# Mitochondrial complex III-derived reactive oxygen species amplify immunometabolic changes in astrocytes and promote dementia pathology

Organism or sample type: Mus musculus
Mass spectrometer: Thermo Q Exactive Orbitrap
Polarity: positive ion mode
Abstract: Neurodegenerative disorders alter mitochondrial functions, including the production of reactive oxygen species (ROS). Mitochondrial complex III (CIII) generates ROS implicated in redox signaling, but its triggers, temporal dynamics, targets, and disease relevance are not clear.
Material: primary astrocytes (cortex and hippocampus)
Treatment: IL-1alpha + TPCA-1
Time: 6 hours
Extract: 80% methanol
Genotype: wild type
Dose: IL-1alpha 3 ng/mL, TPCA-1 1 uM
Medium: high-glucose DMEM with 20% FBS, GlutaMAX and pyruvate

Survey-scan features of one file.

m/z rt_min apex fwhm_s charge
144.071 11.55 1.1e5 14 -
365.104 11.55 8.7e4 24 -
474.168 11.55 8.1e4 10 -
491.128 11.55 8.1e4 14 -
305.101 11.55 7.5e4 10 -
906.167 11.55 7.1e4 6 -
884.185 11.55 7.0e4 8 -
137.082 11.55 6.3e4 59 -
333.095 11.55 6.3e4 10 -
186.185 11.55 5.9e4 20 -
99.063 11.55 5.1e4 8 -
203.183 11.55 4.9e4 19 -
203.102 11.55 2.9e4 6 -
213.098 11.57 2.7e5 30 -
736.209 11.57 2.4e5 8 1
145.049 11.57 1.5e5 12 -
346.109 11.57 1.3e5 7 -
598.126 11.57 6.9e4 5 -
194.048 11.57 6.7e4 7 -
373.064 11.57 5.5e4 5 -
730.235 11.57 4.7e4 10 -
273.144 11.57 4.5e4 12 -
166.047 11.57 4.0e4 7 -
332.038 11.59 3.4e5 17 -
331.098 11.59 3.4e5 13 -
291.154 11.59 3.3e5 14 -
225.072 11.59 2.4e5 81 -
285.119 11.59 2.4e5 17 -
471.124 11.59 1.9e5 11 -
214.090 11.59 1.8e5 24 -
471.110 11.59 1.5e5 13 -
205.118 11.59 1.2e5 13 -
436.142 11.59 1.1e5 12 -
240.053 11.59 9.6e4 12 -
145.062 11.59 7.8e4 8 -
227.060 11.59 7.3e4 7 -
279.154 11.59 7.2e4 19 -
216.086 11.59 7.1e4 12 -
493.107 11.59 6.9e4 11 -
353.079 11.59 6.5e4 10 -
348.012 11.59 6.1e4 10 -
392.287 11.59 5.9e4 361 -
367.123 11.59 5.3e4 8 -
331.109 11.59 4.8e4 12 -
515.104 11.59 4.2e4 15 -
489.114 11.61 3.6e5 12 1
345.113 11.61 2.9e5 10 -
323.144 11.61 1.8e5 11 -
271.103 11.61 1.5e5 28 -
112.087 11.61 6.7e4 50 -
200.032 11.63 1.3e5 11 -
347.228 11.63 1.1e5 11 -
373.163 11.63 1.1e5 13 -
162.059 11.63 1.0e5 10 -
162.093 11.63 1.0e5 12 -
345.125 11.63 7.9e4 8 -
172.152 11.63 5.0e4 24 -
178.105 11.63 4.0e4 11 -
311.170 11.63 3.5e4 13 -
162.087 11.65 2.4e5 12 -
206.040 11.65 2.0e5 12 -
511.096 11.65 6.6e4 10 -
111.044 11.65 5.8e4 52 -
199.001 11.65 5.5e4 11 -
204.123 11.65 4.8e4 16 -
228.232 11.65 4.3e4 12 -
117.102 11.65 3.9e4 13 -
331.147 11.67 1.6e5 15 -
293.084 11.67 1.3e5 13 -
216.035 11.67 6.6e4 10 -
118.090 11.67 6.4e4 95 -
94.052 11.67 5.8e4 66 -
158.096 11.67 4.7e4 281 -
168.076 11.67 4.0e4 13 -
318.032 11.67 3.9e4 6 -
178.122 11.67 3.8e4 17 -
122.071 11.67 3.6e4 25 -
178.008 11.69 2.7e5 11 -
273.119 11.69 2.3e5 17 -
190.071 11.69 1.5e5 16 -
169.058 11.69 1.2e5 28 -
291.129 11.69 1.1e5 12 -
421.111 11.69 1.1e5 10 -
289.051 11.69 7.5e4 9 -
149.080 11.69 6.9e4 33 -
303.067 11.69 6.7e4 9 -
532.186 11.69 6.1e4 10 -
304.016 11.69 5.1e4 8 -
255.058 11.69 4.9e4 12 -
227.069 11.69 4.2e4 17 -
263.049 11.69 3.9e4 9 -
429.075 11.69 3.7e4 13 -
167.054 11.69 3.5e4 9 -
129.102 11.69 3.2e4 18 -
125.090 11.69 3.1e4 12 -
157.061 11.71 2.3e5 12 -
233.076 11.71 7.5e4 10 -
498.218 11.71 7.3e4 12 -
290.134 11.71 6.7e4 17 -
311.033 11.71 5.5e4 6 -
336.087 11.71 4.4e4 11 -
156.102 11.71 3.8e4 20 -
328.124 11.71 3.7e4 10 -
140.070 11.71 3.5e4 10 -
122.060 11.71 3.0e4 10 -
116.034 11.73 2.9e5 13 -
232.140 11.73 2.6e5 19 -
74.023 11.73 1.1e5 12 -
156.964 11.73 8.1e4 11 -
237.196 11.73 7.6e4 57 -
263.123 11.73 5.9e4 11 -
422.126 11.73 5.6e4 11 -
108.044 11.73 3.7e4 7 -
380.238 11.73 3.4e4 7 -
204.086 11.75 3.2e5 12 -
298.101 11.75 1.3e5 11 -
324.045 11.75 9.0e4 15 -
142.948 11.75 5.6e4 13 -
262.150 11.77 6.7e4 18 -
285.069 11.77 6.5e4 10 -
116.143 11.77 4.4e4 22 -
220.100 11.77 3.3e4 7 -
212.053 11.79 1.4e5 13 -
408.089 11.79 1.1e5 9 -
106.086 11.79 7.6e4 44 -
272.088 11.79 6.5e4 27 -
112.999 11.79 5.0e4 10 -
436.120 11.79 4.2e4 6 -
350.093 11.79 3.8e4 9 -
297.034 11.81 3.7e5 12 -
177.102 11.81 3.3e5 42 -
227.064 11.81 2.7e5 10 -
336.077 11.81 1.1e5 11 -
319.016 11.81 6.0e4 11 -
147.083 11.81 4.8e4 9 -
195.122 11.81 4.6e4 42 -
263.087 11.81 4.5e4 9 -
364.108 11.81 4.5e4 7 -
373.321 11.81 4.0e4 12 -
243.037 11.81 4.0e4 9 -
247.128 11.81 3.8e4 9 -
329.156 11.81 3.7e4 9 -
140.034 11.81 3.0e4 12 -
103.086 11.83 3.4e5 65 -
177.062 11.83 2.9e5 13 -
204.134 11.83 2.2e5 17 -
249.053 11.83 1.2e5 17 -
142.050 11.83 1.2e5 17 -
536.212 11.83 1.1e5 15 -
218.124 11.83 7.3e4 11 -
208.019 11.83 6.4e4 10 -
156.082 11.83 5.9e4 28 -
268.092 11.83 4.5e4 6 -
133.097 11.83 4.4e4 19 -
172.116 11.83 4.2e4 71 -
161.117 11.83 4.1e4 38 -
176.091 11.83 3.8e4 40 -
182.092 11.83 3.5e4 8 -
188.055 11.85 2.0e5 12 -
438.053 11.85 1.2e5 8 -
215.017 11.85 1.0e5 13 -
366.087 11.85 9.9e4 10 -
105.074 11.85 7.8e4 38 -
438.100 11.85 7.4e4 9 -
350.228 11.85 6.8e4 29 -
206.653 11.85 6.4e4 24 -
153.066 11.85 5.1e4 44 -
429.093 11.85 4.8e4 8 -
134.056 11.85 4.6e4 11 -
138.091 11.85 4.2e4 16 -
210.043 11.85 4.1e4 6 -
147.082 11.85 3.5e4 8 -
224.087 11.85 3.5e4 30 -
233.149 11.87 4.3e5 13 1
384.114 11.87 2.5e5 11 1
416.071 11.87 2.3e5 8 -
302.063 11.87 1.3e5 15 -
100.039 11.87 1.3e5 13 -
190.118 11.87 1.2e5 13 -
332.094 11.87 1.0e5 12 -
261.120 11.87 8.9e4 17 -
241.985 11.87 5.2e4 10 -
308.105 11.87 5.1e4 21 -
280.043 11.87 4.8e4 16 -
280.102 11.87 4.7e4 26 -
150.112 11.87 4.7e4 227 -
319.132 11.87 3.3e4 17 -
263.060 11.89 3.9e5 17 1
72.081 11.89 3.1e5 46 -
226.082 11.89 2.8e5 12 -
146.045 11.89 2.8e5 12 -
118.050 11.89 2.7e5 12 -
319.160 11.89 1.1e5 11 -
250.051 11.89 1.1e5 18 -
184.081 11.89 8.5e4 28 -
449.109 11.89 7.4e4 11 -
156.083 11.89 6.5e4 30 -
308.076 11.89 6.5e4 38 -
351.186 11.89 6.3e4 16 -
508.206 11.89 6.0e4 16 -
